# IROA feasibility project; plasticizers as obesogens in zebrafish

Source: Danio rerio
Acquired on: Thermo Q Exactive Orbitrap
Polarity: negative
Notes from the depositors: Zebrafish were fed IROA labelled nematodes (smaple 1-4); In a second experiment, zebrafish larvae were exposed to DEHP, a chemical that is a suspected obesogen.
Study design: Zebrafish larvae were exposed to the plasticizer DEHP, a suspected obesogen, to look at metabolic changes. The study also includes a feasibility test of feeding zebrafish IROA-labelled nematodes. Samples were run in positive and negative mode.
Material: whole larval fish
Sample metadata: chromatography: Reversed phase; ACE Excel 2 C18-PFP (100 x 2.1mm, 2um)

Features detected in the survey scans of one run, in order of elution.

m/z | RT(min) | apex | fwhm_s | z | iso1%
92.007 | 10.92 | 8.5e4 | 38 | - | -
196.025 | 10.93 | 7.0e4 | 13 | 1 | 15
309.170 | 10.93 | 2.4e4 | 3 | 1 | 19
154.991 | 10.94 | 2.2e4 | 2 | - | -
92.025 | 10.95 | 4.6e4 | 1 | - | -
365.210 | 10.96 | 3.1e4 | 2 | - | -
397.221 | 10.97 | 1.0e5 | 3 | 1 | 20
271.192 | 10.97 | 3.8e4 | 3 | 1 | 13
304.914 | 10.97 | 2.5e4 | 30 | - | -
96.960 | 10.97 | 4.0e4 | 37 | - | -
119.947 | 10.97 | 3.3e4 | 30 | - | -
146.939 | 10.97 | 9.7e4 | 83 | - | -
197.963 | 10.97 | 2.7e4 | 18 | - | -
180.973 | 10.98 | 1.6e5 | 31 | - | -
301.166 | 10.98 | 4.8e4 | 2 | 1 | 17
310.930 | 10.99 | 5.2e4 | 30 | - | -
378.919 | 10.99 | 3.7e4 | 29 | - | -
409.187 | 11.00 | 2.5e4 | 2 | 1 | 24
251.126 | 11.00 | 4.4e4 | 2 | 1 | 14
329.177 | 11.00 | 2.9e4 | 2 | 1 | 24
361.140 | 11.00 | 2.3e4 | 2 | 1 | 27
170.944 | 11.02 | 2.3e4 | 30 | - | -
112.989 | 11.02 | 5.4e4 | 8 | - | -
431.229 | 11.03 | 2.6e4 | 3 | - | -
90.998 | 11.05 | 2.3e4 | 18 | - | -
152.035 | 11.05 | 2.1e4 | 5 | - | -
89.024 | 11.07 | 2.5e4 | 32 | - | -
439.247 | 11.07 | 2.6e4 | 4 | 1 | 28
397.221 | 11.08 | 1.1e5 | 2 | 1 | 20
129.976 | 11.08 | 7.8e4 | 30 | - | -
365.210 | 11.08 | 2.3e4 | 2 | 1 | 25
449.277 | 11.09 | 9.9e4 | 4 | 1 | 31
299.186 | 11.09 | 2.2e4 | 3 | 1 | 24
241.145 | 11.10 | 2.4e4 | 3 | 1 | 10
403.270 | 11.10 | 2.4e4 | 4 | 1 | 22
256.191 | 11.10 | 2.2e4 | 2 | - | -
114.990 | 11.11 | 3.5e4 | 31 | - | -
215.164 | 11.12 | 4.0e4 | 2 | 1 | 14
213.149 | 11.13 | 9.2e4 | 3 | 1 | 14
179.071 | 11.13 | 4.2e4 | 4 | - | -
180.079 | 11.13 | 3.6e4 | 4 | - | -
307.130 | 11.15 | 3.5e4 | 2 | 1 | 18
240.059 | 11.17 | 1.1e5 | 3 | - | -
223.028 | 11.17 | 6.7e4 | 3 | - | -
104.954 | 11.17 | 5.8e4 | 31 | - | -
241.055 | 11.17 | 5.7e4 | 3 | 1 | 13
285.065 | 11.17 | 3.5e4 | 3 | 1 | 21
275.037 | 11.17 | 2.2e4 | 3 | 1 | 23
301.166 | 11.18 | 4.5e4 | 2 | 1 | 21
243.160 | 11.18 | 1.6e5 | 2 | 1 | 17
92.007 | 11.18 | 7.6e4 | 14 | - | -
356.132 | 11.19 | 4.8e4 | 2 | 1 | 20
139.999 | 11.19 | 2.4e4 | 2 | - | -
85.004 | 11.19 | 1.2e5 | 25 | - | -
93.008 | 11.19 | 3.5e4 | 8 | - | -
281.002 | 11.19 | 3.1e4 | 7 | - | -
112.989 | 11.19 | 5.7e4 | 9 | - | -
92.025 | 11.19 | 5.5e4 | 11 | - | -
140.986 | 11.20 | 6.4e4 | 83 | - | -
197.021 | 11.20 | 4.1e4 | 7 | - | -
96.960 | 11.20 | 3.9e4 | 14 | - | -
120.057 | 11.20 | 2.4e4 | 51 | - | -
237.075 | 11.21 | 6.7e4 | 3 | 1 | 12
125.097 | 11.21 | 4.8e4 | 3 | 1 | 9
211.134 | 11.22 | 3.0e4 | 2 | 1 | 16
299.186 | 11.23 | 7.3e4 | 3 | 1 | 18
112.999 | 11.23 | 5.4e4 | 2 | - | -
353.233 | 11.23 | 2.4e4 | 2 | 1 | 27
112.989 | 11.26 | 5.1e4 | 3 | - | -
351.218 | 11.26 | 3.6e4 | 3 | 1 | 26
320.191 | 11.26 | 3.5e4 | 3 | 1 | 18
452.921 | 11.27 | 2.7e4 | 29 | - | -
85.004 | 11.27 | 1.1e5 | 1 | - | -
90.998 | 11.28 | 2.2e4 | 4 | - | -
227.129 | 11.29 | 9.4e4 | 3 | 1 | 12
85.004 | 11.29 | 1.1e5 | 3 | - | -
93.008 | 11.29 | 3.3e4 | 4 | - | -
287.186 | 11.29 | 2.8e4 | 5 | - | -
171.066 | 11.30 | 1.1e5 | 3 | 1 | 10
112.989 | 11.30 | 4.8e4 | 2 | - | -
356.132 | 11.30 | 4.6e4 | 3 | 1 | 19
447.135 | 11.31 | 3.9e4 | 3 | 1 | 19
248.960 | 11.31 | 1.2e5 | 30 | - | -
135.971 | 11.31 | 3.8e4 | 31 | - | -
199.097 | 11.31 | 3.2e4 | 5 | 1 | 8
306.919 | 11.32 | 2.8e4 | 29 | - | -
256.939 | 11.32 | 2.7e4 | 3 | - | -
188.951 | 11.32 | 1.6e5 | 3 | 1 | 8
187.134 | 11.32 | 3.8e4 | 3 | 1 | 8
144.962 | 11.32 | 3.2e4 | 3 | - | -
258.935 | 11.33 | 2.3e4 | 3 | - | -
190.928 | 11.35 | 1.2e5 | 83 | - | -
289.069 | 11.35 | 3.5e4 | 2 | 1 | 7
384.936 | 11.35 | 3.2e4 | 29 | - | -
112.998 | 11.36 | 5.4e4 | 5 | - | -
92.025 | 11.36 | 5.6e4 | 12 | 1 | 4
316.947 | 11.38 | 6.5e4 | 30 | - | -
238.931 | 11.38 | 3.2e4 | 30 | - | -
85.004 | 11.38 | 1.1e5 | 3 | 1 | 3
90.998 | 11.38 | 2.2e4 | 3 | - | -
146.966 | 11.39 | 3.2e4 | 30 | - | -
329.233 | 11.40 | 6.4e4 | 2 | - | -
152.035 | 11.40 | 3.0e4 | 4 | - | -
468.087 | 11.40 | 4.7e4 | 1 | - | -
462.069 | 11.41 | 4.6e4 | 2 | - | -
390.069 | 11.41 | 2.8e4 | 1 | - | -
410.052 | 11.41 | 2.5e4 | 1 | - | -
323.085 | 11.41 | 5.8e4 | 3 | - | -
360.111 | 11.41 | 3.6e4 | 3 | - | -
98.995 | 11.42 | 5.3e4 | 1 | - | -
263.671 | 11.42 | 6.6e4 | 1 | - | -
160.842 | 11.42 | 5.5e4 | 2 | - | -
301.104 | 11.42 | 5.4e4 | 2 | - | -
620.230 | 11.42 | 5.1e4 | 2 | - | -
80.974 | 11.42 | 5.0e4 | 34 | - | -
613.207 | 11.42 | 7.7e4 | 2 | - | -
395.085 | 11.42 | 5.0e4 | 3 | - | -
164.072 | 11.42 | 2.8e4 | 2 | - | -
687.211 | 11.42 | 2.4e4 | 2 | - | -
832.333 | 11.43 | 9.0e4 | 2 | 1 | 73
118.066 | 11.43 | 5.7e4 | 2 | - | -
189.774 | 11.43 | 1.5e5 | 2 | - | -
349.102 | 11.43 | 1.2e5 | 3 | - | -
310.129 | 11.43 | 7.9e4 | 2 | - | -
222.085 | 11.43 | 7.5e4 | 3 | - | -
162.839 | 11.43 | 5.4e4 | 3 | - | -
146.061 | 11.43 | 3.0e4 | 1 | - | -
324.079 | 11.43 | 1.3e5 | 2 | - | -
302.098 | 11.43 | 1.0e5 | 2 | - | -
619.225 | 11.43 | 9.8e4 | 2 | - | -
384.082 | 11.43 | 2.8e4 | 2 | - | -
658.233 | 11.44 | 3.1e4 | 2 | - | -
916.371 | 11.45 | 1.0e5 | 2 | 1 | 61
287.185 | 11.45 | 4.8e4 | 1 | - | -
652.217 | 11.45 | 3.9e4 | 1 | - | -
130.066 | 11.45 | 6.8e4 | 2 | - | -
100.003 | 11.45 | 5.0e4 | 1 | - | -
401.112 | 11.46 | 1.2e5 | 2 | - | -
955.384 | 11.46 | 1.0e5 | 2 | 1 | 59
388.112 | 11.46 | 7.6e4 | 2 | - | -
349.141 | 11.46 | 7.4e4 | 2 | - | -
341.109 | 11.46 | 7.1e4 | 2 | - | -
229.422 | 11.46 | 6.8e4 | 1 | - | -
303.682 | 11.46 | 5.2e4 | 1 | - | -
238.891 | 11.46 | 3.9e4 | 99 | - | -
228.696 | 11.47 | 6.3e4 | 1 | - | -
215.010 | 11.47 | 5.5e4 | 164 | - | -
399.123 | 11.47 | 5.5e4 | 3 | - | -
302.578 | 11.47 | 4.7e4 | 1 | - | -
116.050 | 11.47 | 3.7e4 | 3 | - | -
433.093 | 11.47 | 1.5e5 | 3 | 1 | 26
92.007 | 11.47 | 9.2e4 | 6 | - | -
697.246 | 11.47 | 5.7e4 | 2 | - | -
449.065 | 11.47 | 3.5e4 | 2 | - | -
363.091 | 11.47 | 6.3e4 | 3 | 1 | 26
155.108 | 11.47 | 3.0e4 | 2 | - | -
501.078 | 11.48 | 3.9e4 | 2 | - | -
429.081 | 11.48 | 2.4e4 | 2 | - | -
248.981 | 11.48 | 5.7e4 | 5 | - | -
507.094 | 11.48 | 4.3e4 | 2 | - | -
80.974 | 11.49 | 3.1e4 | 203 | - | -
120.057 | 11.49 | 2.4e4 | 97 | - | -
92.025 | 11.49 | 5.8e4 | 5 | - | -
158.979 | 11.49 | 5.3e4 | 62 | - | -
87.008 | 11.49 | 2.8e4 | 134 | - | -
237.116 | 11.49 | 2.4e4 | 2 | - | -
85.004 | 11.49 | 1.2e5 | 7 | - | -
112.989 | 11.49 | 5.6e4 | 11 | - | -
146.961 | 11.49 | 5.5e4 | 51 | - | -
196.025 | 11.49 | 3.3e4 | 63 | 1 | 22
164.927 | 11.50 | 7.5e4 | 57 | - | -
112.998 | 11.50 | 5.4e4 | 4 | - | -
178.949 | 11.51 | 2.8e4 | 46 | - | -
294.985 | 11.51 | 2.2e4 | 5 | - | -
318.979 | 11.51 | 3.0e4 | 3 | - | -
362.969 | 11.52 | 3.5e4 | 3 | - | -
265.143 | 11.52 | 4.2e4 | 2 | 1 | 17
164.957 | 11.52 | 3.8e4 | 144 | - | -
249.113 | 11.52 | 2.4e4 | 3 | 1 | 12
92.007 | 11.53 | 7.8e4 | 23 | - | -
211.134 | 11.54 | 2.5e4 | 3 | - | -
93.008 | 11.54 | 3.1e4 | 4 | - | -
85.004 | 11.55 | 1.1e5 | 6 | - | -
331.248 | 11.56 | 2.3e4 | 3 | 1 | 24
387.286 | 11.57 | 1.4e5 | 3 | 1 | 21
313.144 | 11.57 | 2.3e4 | 2 | 1 | 20
242.943 | 11.58 | 1.4e5 | 67 | - | -
343.225 | 11.60 | 2.2e4 | 2 | - | -
270.208 | 11.60 | 3.4e4 | 2 | 1 | 18
179.071 | 11.61 | 6.2e4 | 3 | 1 | 12
257.176 | 11.61 | 5.9e4 | 3 | 1 | 16
310.930 | 11.61 | 4.2e4 | 68 | - | -
378.919 | 11.63 | 3.3e4 | 64 | - | -
93.008 | 11.63 | 3.1e4 | 4 | - | -
165.056 | 11.63 | 2.5e4 | 4 | - | -
175.959 | 11.64 | 4.0e4 | 56 | - | -
83.024 | 11.64 | 5.9e4 | 12 | - | -
251.092 | 11.65 | 3.9e4 | 2 | - | -
285.206 | 11.66 | 2.8e4 | 3 | 1 | 21
90.998 | 11.66 | 2.3e4 | 12 | - | -
255.160 | 11.66 | 2.2e4 | 3 | 1 | 20
253.144 | 11.66 | 1.3e5 | 2 | 1 | 13
166.924 | 11.66 | 2.5e4 | 44 | - | -
85.004 | 11.67 | 1.2e5 | 5 | - | -
237.113 | 11.67 | 2.3e4 | 3 | - | -
397.221 | 11.67 | 8.3e4 | 4 | 1 | 21
92.025 | 11.67 | 6.0e4 | 5 | - | -
227.165 | 11.67 | 3.4e4 | 2 | 1 | 16
655.201 | 11.67 | 2.2e4 | 2 | 1 | 39
377.232 | 11.68 | 6.4e4 | 3 | 1 | 33
89.024 | 11.68 | 2.4e4 | 292 | - | -
223.134 | 11.69 | 3.4e4 | 3 | 1 | 16
353.233 | 11.69 | 2.6e4 | 3 | 1 | 29
331.249 | 11.71 | 2.9e4 | 2 | 1 | 22
349.201 | 11.71 | 3.0e4 | 3 | 1 | 23
85.004 | 11.72 | 1.1e5 | 5 | - | -
389.125 | 11.73 | 7.2e4 | 2 | 1 | 24
379.094 | 11.73 | 4.3e4 | 2 | 1 | 23
112.998 | 11.77 | 5.5e4 | 6 | - | -
112.989 | 11.78 | 5.0e4 | 7 | - | -
311.185 | 11.78 | 8.2e4 | 3 | 1 | 21
193.087 | 11.79 | 6.9e4 | 3 | 1 | 12
85.004 | 11.79 | 1.1e5 | 7 | - | -
92.025 | 11.79 | 6.1e4 | 5 | - | -
121.030 | 11.79 | 2.2e4 | 110 | - | -
90.998 | 11.81 | 2.2e4 | 4 | - | -
83.024 | 11.82 | 5.8e4 | 50 | - | -
325.202 | 11.83 | 3.0e4 | 3 | 1 | 17
313.165 | 11.83 | 2.3e4 | 2 | 1 | 26
237.150 | 11.84 | 2.3e4 | 2 | - | -
92.025 | 11.86 | 6.2e4 | 12 | - | -
241.145 | 11.86 | 2.1e4 | 9 | - | -
273.087 | 11.87 | 3.3e4 | 3 | 1 | 17
347.161 | 11.87 | 7.7e4 | 3 | 1 | 18
207.139 | 11.88 | 6.6e4 | 3 | 1 | 14
201.992 | 11.88 | 5.1e4 | 3 | 1 | 10
331.248 | 11.90 | 3.3e4 | 3 | 1 | 27
329.196 | 11.90 | 2.5e4 | 3 | 1 | 25
681.185 | 11.90 | 2.9e4 | 2 | 1 | 35
307.156 | 11.91 | 2.6e4 | 3 | 1 | 22
90.999 | 11.91 | 2.3e4 | 7 | - | -
117.019 | 11.94 | 2.5e4 | 3 | - | -
524.280 | 11.94 | 2.3e4 | 5 | - | -
314.161 | 11.96 | 2.9e4 | 3 | 1 | 25
240.088 | 11.96 | 2.6e4 | 3 | - | -
368.975 | 11.97 | 5.6e4 | 3 | - | -
112.989 | 11.97 | 4.7e4 | 3 | - | -
85.004 | 11.98 | 1.1e5 | 6 | - | -
183.103 | 12.02 | 2.2e4 | 3 | - | -
257.176 | 12.02 | 1.2e5 | 2 | 1 | 16
412.966 | 12.02 | 4.6e4 | 3 | - | -
112.998 | 12.03 | 5.6e4 | 9 | - | -
112.989 | 12.04 | 4.9e4 | 1 | - | -
588.332 | 12.07 | 4.1e4 | 11 | - | -
213.056 | 12.07 | 2.8e4 | 3 | 1 | 8
90.999 | 12.07 | 2.3e4 | 7 | - | -
191.108 | 12.08 | 3.2e4 | 2 | 1 | 14
279.160 | 12.09 | 3.3e4 | 3 | - | -
236.141 | 12.11 | 6.5e4 | 3 | 1 | 17
177.092 | 12.11 | 3.7e4 | 3 | 1 | 12
236.105 | 12.12 | 7.7e4 | 3 | 1 | 16
221.154 | 12.12 | 6.0e4 | 3 | 1 | 17
429.151 | 12.12 | 3.7e4 | 3 | 1 | 22
329.153 | 12.12 | 3.4e4 | 3 | 1 | 20
351.134 | 12.12 | 2.3e4 | 2 | 1 | 27
85.004 | 12.12 | 1.2e5 | 6 | 1 | 2
273.207 | 12.12 | 3.8e4 | 2 | 1 | 16
96.960 | 12.12 | 3.1e4 | 125 | - | -
220.146 | 12.12 | 3.0e4 | 3 | - | -
500.276 | 12.13 | 9.9e4 | 4 | 1 | 30
395.243 | 12.13 | 4.7e4 | 2 | 1 | 29
112.999 | 12.15 | 5.2e4 | 10 | - | -
93.008 | 12.15 | 3.4e4 | 23 | - | -
90.998 | 12.15 | 2.3e4 | 7 | - | -
169.124 | 12.17 | 2.6e4 | 2 | - | -
377.159 | 12.18 | 4.9e4 | 2 | 1 | 18
85.004 | 12.19 | 1.2e5 | 3 | - | -
307.156 | 12.22 | 2.6e4 | 3 | 1 | 26
476.277 | 12.22 | 3.0e4 | 4 | 1 | 28
85.004 | 12.23 | 1.1e5 | 1 | 1 | 5
346.974 | 12.23 | 4.7e4 | 3 | - | -
91.030 | 12.23 | 2.3e4 | 42 | - | -
243.196 | 12.23 | 5.3e4 | 3 | 1 | 17
85.004 | 12.26 | 1.2e5 | 2 | - | -
283.191 | 12.26 | 3.9e4 | 6 | 1 | 20
564.331 | 12.27 | 3.7e4 | 9 | 1 | 35
435.296 | 12.27 | 2.5e4 | 2 | 1 | 25
287.223 | 12.29 | 2.4e4 | 2 | 1 | 22
90.999 | 12.30 | 2.2e4 | 11 | - | -
92.007 | 12.30 | 7.1e4 | 3 | - | -
93.008 | 12.32 | 3.1e4 | 7 | - | -
102.949 | 12.33 | 2.3e4 | 238 | - | -
343.213 | 12.34 | 7.0e4 | 3 | 1 | 25
425.267 | 12.34 | 2.5e4 | 2 | 1 | 22
85.004 | 12.35 | 1.2e5 | 5 | - | -
435.296 | 12.35 | 9.7e4 | 3 | 1 | 26
112.989 | 12.35 | 4.9e4 | 4 | - | -
92.025 | 12.35 | 6.7e4 | 18 | - | -
112.998 | 12.36 | 5.1e4 | 4 | - | -
313.239 | 12.36 | 3.0e4 | 8 | 1 | 18
309.170 | 12.38 | 8.9e4 | 5 | 1 | 20
85.004 | 12.40 | 1.2e5 | 3 | - | -
431.183 | 12.41 | 4.4e4 | 2 | 1 | 23
393.249 | 12.42 | 3.0e4 | 2 | - | -
146.966 | 12.43 | 6.2e4 | 63 | - | -
277.182 | 12.43 | 3.7e4 | 3 | 1 | 20
287.223 | 12.43 | 2.9e4 | 3 | 1 | 10
92.025 | 12.44 | 6.6e4 | 15 | 1 | 7
93.008 | 12.45 | 3.2e4 | 3 | - | -
341.234 | 12.46 | 4.4e4 | 3 | 1 | 20
112.998 | 12.47 | 4.9e4 | 4 | - | -
197.963 | 12.47 | 3.5e4 | 62 | - | -
285.206 | 12.48 | 6.2e4 | 4 | 1 | 23
90.998 | 12.50 | 2.4e4 | 19 | - | -
271.192 | 12.50 | 7.0e4 | 2 | 1 | 16
315.254 | 12.53 | 2.4e4 | 2 | 1 | 22
488.239 | 12.53 | 3.1e4 | 5 | - | -
91.030 | 12.53 | 2.3e4 | 15 | - | -
85.004 | 12.54 | 1.2e5 | 9 | - | -
437.241 | 12.54 | 8.1e4 | 3 | 1 | 22
785.476 | 12.54 | 7.9e4 | 3 | 1 | 45
92.007 | 12.54 | 7.7e4 | 9 | - | -
93.008 | 12.54 | 3.3e4 | 6 | - | -
297.152 | 12.54 | 2.9e4 | 10 | 1 | 20
83.024 | 12.57 | 5.4e4 | 69 | - | -
93.007 | 12.58 | 3.3e4 | 1 | - | -
586.314 | 12.59 | 3.9e4 | 3 | 1 | 35
307.116 | 12.62 | 7.4e4 | 3 | 1 | 14
195.139 | 12.62 | 3.5e4 | 3 | 1 | 17
324.106 | 12.62 | 2.5e4 | 2 | 1 | 18
85.004 | 12.62 | 1.3e5 | 8 | - | -
255.197 | 12.64 | 1.2e5 | 4 | 1 | 18
92.025 | 12.64 | 6.1e4 | 8 | - | -
93.008 | 12.65 | 3.2e4 | 4 | - | -
171.139 | 12.66 | 6.3e4 | 3 | 1 | 11
301.097 | 12.66 | 2.5e4 | 3 | - | -
112.989 | 12.67 | 5.3e4 | 7 | - | -
379.175 | 12.68 | 2.1e4 | 2 | 1 | 21
329.233 | 12.71 | 4.2e4 | 3 | 1 | 22
297.152 | 12.71 | 3.2e4 | 4 | 1 | 18
315.254 | 12.72 | 1.1e5 | 3 | 1 | 20
378.155 | 12.76 | 2.5e4 | 3 | 1 | 25
429.151 | 12.77 | 6.2e4 | 3 | 1 | 19
497.138 | 12.77 | 2.4e4 | 2 | 1 | 12
351.133 | 12.77 | 4.3e4 | 3 | 1 | 22
329.153 | 12.77 | 4.0e4 | 2 | 1 | 16
85.004 | 12.78 | 1.2e5 | 10 | - | -
92.007 | 12.78 | 7.7e4 | 12 | - | -
92.025 | 12.78 | 6.1e4 | 9 | - | -
93.008 | 12.78 | 3.5e4 | 10 | - | -
112.989 | 12.79 | 5.8e4 | 3 | - | -
383.241 | 12.79 | 2.7e4 | 3 | 1 | 23
91.022 | 12.80 | 5.4e4 | 3 | - | -
349.055 | 12.80 | 3.2e4 | 3 | 1 | 27
359.084 | 12.80 | 2.6e4 | 3 | 1 | 33
297.047 | 12.80 | 2.6e4 | 3 | 1 | 30
93.008 | 12.85 | 3.2e4 | 2 | - | -
335.051 | 12.85 | 5.3e4 | 2 | 1 | 17
112.998 | 12.86 | 4.6e4 | 3 | - | -
309.175 | 12.87 | 1.1e5 | 3 | 1 | 17
249.149 | 12.91 | 5.8e4 | 3 | 1 | 15
85.004 | 12.92 | 1.1e5 | 12 | - | -
524.280 | 12.94 | 5.5e4 | 2 | 1 | 34
112.998 | 12.94 | 4.8e4 | 3 | - | -
249.113 | 12.94 | 7.8e4 | 3 | 1 | 20
92.025 | 12.95 | 4.9e4 | 4 | - | -
263.166 | 12.95 | 8.3e4 | 3 | 1 | 20
112.989 | 12.96 | 5.7e4 | 9 | - | -
93.008 | 12.96 | 3.3e4 | 8 | - | -
451.230 | 12.96 | 2.2e4 | 3 | 1 | 31
383.241 | 12.97 | 1.2e5 | 2 | 1 | 23
351.230 | 12.97 | 2.9e4 | 2 | 1 | 23
285.206 | 12.97 | 4.5e4 | 2 | 1 | 18
92.025 | 12.98 | 5.2e4 | 2 | - | -
295.155 | 13.00 | 1.5e5 | 2 | 1 | 18
112.998 | 13.00 | 4.6e4 | 3 | - | -
256.191 | 13.00 | 2.8e4 | 2 | 1 | 16
353.201 | 13.01 | 6.1e4 | 3 | 1 | 24
243.196 | 13.02 | 3.2e4 | 3 | 1 | 15
612.330 | 13.04 | 6.8e4 | 3 | 1 | 42
311.170 | 13.05 | 9.3e4 | 12 | - | -
269.131 | 13.05 | 6.1e4 | 52 | - | -
92.025 | 13.07 | 4.5e4 | 1 | - | -
397.225 | 13.08 | 4.0e4 | 2 | 1 | 21
269.213 | 13.09 | 3.6e4 | 3 | 1 | 22
112.999 | 13.10 | 4.9e4 | 7 | - | -
233.155 | 13.11 | 2.8e4 | 3 | 1 | 10
313.239 | 13.11 | 2.7e4 | 3 | 1 | 16
421.227 | 13.11 | 3.2e4 | 3 | 1 | 27
85.004 | 13.13 | 1.1e5 | 5 | 1 | 2
92.025 | 13.13 | 4.6e4 | 5 | - | -
93.008 | 13.13 | 3.4e4 | 57 | - | -
92.007 | 13.14 | 7.1e4 | 26 | - | -
361.163 | 13.14 | 6.2e4 | 3 | 1 | 22
271.228 | 13.14 | 2.7e4 | 8 | 1 | 22
92.025 | 13.18 | 4.2e4 | 1 | - | -
224.093 | 13.19 | 1.0e5 | 3 | 1 | 14
85.004 | 13.20 | 9.4e4 | 28 | - | -
266.104 | 13.20 | 2.3e4 | 3 | 1 | 9
371.244 | 13.20 | 2.4e4 | 2 | 1 | 22
